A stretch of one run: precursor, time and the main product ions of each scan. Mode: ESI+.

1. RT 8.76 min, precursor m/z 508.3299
	508.330; 100
	337.309; 2
	505.336; 1

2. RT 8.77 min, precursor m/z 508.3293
	508.328; 100
	184.886; 2

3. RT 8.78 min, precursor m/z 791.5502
	791.550; 100
	789.530; 4
	226.950; 1

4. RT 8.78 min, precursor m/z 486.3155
	486.313; 100
	90.978; 27
	484.477; 17
	158.964; 14
	216.925; 12
	226.946; 12
	256.266; 11
	228.238; 9

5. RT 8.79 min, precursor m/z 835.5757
	835.577; 100
	226.953; 19
	158.965; 6
	430.916; 6
	307.261; 5
	360.860; 4
	362.923; 4
	793.838; 4
	200.952; 4
	832.530; 3
	809.173; 3
	793.463; 3

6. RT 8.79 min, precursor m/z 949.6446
	949.645; 100
	226.950; 2
	336.926; 2
	200.952; 1
	158.965; 1
	404.911; 1

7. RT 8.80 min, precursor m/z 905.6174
	905.618; 100
	226.950; 1
	362.926; 1

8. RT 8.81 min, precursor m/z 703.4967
	703.497; 100
	226.951; 2

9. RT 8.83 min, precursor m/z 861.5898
	861.590; 100
	226.951; 1
	200.951; 1
	838.189; 1
	837.853; 1
	158.962; 1

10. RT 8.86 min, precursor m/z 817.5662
	817.565; 100
	158.962; 3
	226.952; 2
	793.829; 2
	90.977; 2
	200.947; 2
	420.888; 1
	815.524; 1
	352.897; 1
	216.929; 1

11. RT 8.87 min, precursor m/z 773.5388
	773.538; 100
	226.951; 2
	200.952; 1
	329.241; 1
	362.923; 1
	754.814; 1

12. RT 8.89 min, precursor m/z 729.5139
	729.513; 100
	664.438; 1
	727.481; 1
	388.855; 1

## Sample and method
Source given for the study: Marine Sediment
Mass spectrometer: impact
Extract: 50% methanol
Method: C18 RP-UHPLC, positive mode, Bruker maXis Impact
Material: marine reef sediment
Title: SEED Sediment Samples Dec 2018
Tags: Marine Sediment, Reef, Soil
